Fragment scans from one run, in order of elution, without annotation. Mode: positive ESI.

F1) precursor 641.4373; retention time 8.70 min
Mz = 325.1982 | height = 34,
Mz = 326.2051 | height = 10,
Mz = 337.1046 | height = 19,
Mz = 338.1097 | height = 7,
Mz = 639.3803 | height = 5,
Mz = 639.4519 | height = 4,
Mz = 641.4345 | height = 100

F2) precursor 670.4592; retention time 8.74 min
Mz = 325.2010 | height = 5,
Mz = 337.1080 | height = 3,
Mz = 365.1353 | height = 4,
Mz = 667.4446 | height = 6,
Mz = 667.5122 | height = 7,
Mz = 668.4426 | height = 4,
Mz = 668.5261 | height = 7,
Mz = 670.4587 | height = 100

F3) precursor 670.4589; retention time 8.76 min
Mz = 337.1019 | height = 1,
Mz = 365.1393 | height = 2,
Mz = 366.1406 | height = 1,
Mz = 389.2489 | height = 2,
Mz = 667.4134 | height = 4,
Mz = 667.5126 | height = 5,
Mz = 668.4117 | height = 2,
Mz = 668.5118 | height = 2,
Mz = 670.4592 | height = 100

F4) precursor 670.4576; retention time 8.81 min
Mz = 233.1741 | height = 1,
Mz = 325.1989 | height = 1,
Mz = 365.1383 | height = 2,
Mz = 371.2463 | height = 1,
Mz = 389.2530 | height = 2,
Mz = 407.2066 | height = 2,
Mz = 447.2987 | height = 1,
Mz = 448.2848 | height = 1,
Mz = 505.3335 | height = 1,
Mz = 667.4065 | height = 3,
Mz = 667.5076 | height = 3,
Mz = 668.4102 | height = 1,
Mz = 670.4577 | height = 100

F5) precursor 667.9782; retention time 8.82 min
Mz = 117.0908 | height = 9,
Mz = 175.1373 | height = 7,
Mz = 323.0893 | height = 9,
Mz = 325.1999 | height = 11,
Mz = 337.1071 | height = 8,
Mz = 357.2650 | height = 12,
Mz = 365.1361 | height = 18,
Mz = 366.1428 | height = 8,
Mz = 401.2887 | height = 20,
Mz = 447.2929 | height = 6,
Mz = 448.3094 | height = 6,
Mz = 505.3447 | height = 9,
Mz = 664.4568 | height = 9,
Mz = 665.4421 | height = 100,
Mz = 666.4439 | height = 51

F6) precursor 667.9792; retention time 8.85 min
Mz = 175.1313 | height = 8,
Mz = 313.2392 | height = 9,
Mz = 323.0886 | height = 16,
Mz = 325.1974 | height = 15,
Mz = 357.2590 | height = 22,
Mz = 365.1365 | height = 20,
Mz = 401.2894 | height = 19,
Mz = 407.2069 | height = 9,
Mz = 437.2289 | height = 11,
Mz = 447.2959 | height = 12,
Mz = 563.3781 | height = 8,
Mz = 664.4854 | height = 11,
Mz = 665.4391 | height = 100,
Mz = 666.4441 | height = 48

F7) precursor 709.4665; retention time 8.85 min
Mz = 115.0766 | height = 5,
Mz = 117.0884 | height = 4,
Mz = 279.0663 | height = 5,
Mz = 323.0847 | height = 8,
Mz = 337.1077 | height = 11,
Mz = 357.2628 | height = 4,
Mz = 365.1378 | height = 100,
Mz = 366.1394 | height = 30,
Mz = 367.1260 | height = 5,
Mz = 401.2913 | height = 9,
Mz = 445.3065 | height = 6,
Mz = 706.4634 | height = 6,
Mz = 706.9703 | height = 12,
Mz = 707.4089 | height = 4,
Mz = 707.4900 | height = 21,
Mz = 709.4653 | height = 74

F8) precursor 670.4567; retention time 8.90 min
Mz = 325.2009 | height = 5,
Mz = 365.1416 | height = 5,
Mz = 366.1385 | height = 4,
Mz = 447.2936 | height = 2,
Mz = 667.4055 | height = 8,
Mz = 667.4428 | height = 7,
Mz = 668.4171 | height = 3,
Mz = 668.5118 | height = 3,
Mz = 668.9323 | height = 2,
Mz = 670.4567 | height = 100

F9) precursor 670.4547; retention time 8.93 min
Mz = 325.1985 | height = 6,
Mz = 365.1400 | height = 13,
Mz = 667.4058 | height = 18,
Mz = 667.4536 | height = 8,
Mz = 668.4000 | height = 9,
Mz = 668.5138 | height = 5,
Mz = 670.4558 | height = 100

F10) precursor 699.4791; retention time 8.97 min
Mz = 99.0788 | height = 1,
Mz = 117.0911 | height = 2,
Mz = 175.1351 | height = 1,
Mz = 331.2064 | height = 1,
Mz = 337.1056 | height = 1,
Mz = 389.2534 | height = 2,
Mz = 505.3331 | height = 1,
Mz = 564.3873 | height = 1,
Mz = 679.4591 | height = 1,
Mz = 697.4720 | height = 1,
Mz = 699.4788 | height = 100

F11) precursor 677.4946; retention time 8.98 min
Mz = 59.0547 | height = 1,
Mz = 79.0673 | height = 1,
Mz = 87.0453 | height = 2,
Mz = 108.0873 | height = 5,
Mz = 115.0742 | height = 2,
Mz = 117.0906 | height = 5,
Mz = 157.1223 | height = 3,
Mz = 175.1342 | height = 2,
Mz = 233.1747 | height = 2,
Mz = 243.0976 | height = 1,
Mz = 337.1050 | height = 49,
Mz = 338.1094 | height = 7,
Mz = 339.1123 | height = 1,
Mz = 365.0554 | height = 1,
Mz = 365.1362 | height = 100,
Mz = 366.1393 | height = 21,
Mz = 367.1448 | height = 2

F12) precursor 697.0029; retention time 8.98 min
Mz = 117.0921 | height = 34,
Mz = 157.0999 | height = 32,
Mz = 175.1324 | height = 41,
Mz = 186.1246 | height = 42,
Mz = 311.2930 | height = 23,
Mz = 337.1031 | height = 100,
Mz = 389.2553 | height = 53,
Mz = 390.2554 | height = 27,
Mz = 447.3015 | height = 42,
Mz = 505.3274 | height = 37,
Mz = 621.4286 | height = 26

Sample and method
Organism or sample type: Homo sapiens
Mass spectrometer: maXis
Preparation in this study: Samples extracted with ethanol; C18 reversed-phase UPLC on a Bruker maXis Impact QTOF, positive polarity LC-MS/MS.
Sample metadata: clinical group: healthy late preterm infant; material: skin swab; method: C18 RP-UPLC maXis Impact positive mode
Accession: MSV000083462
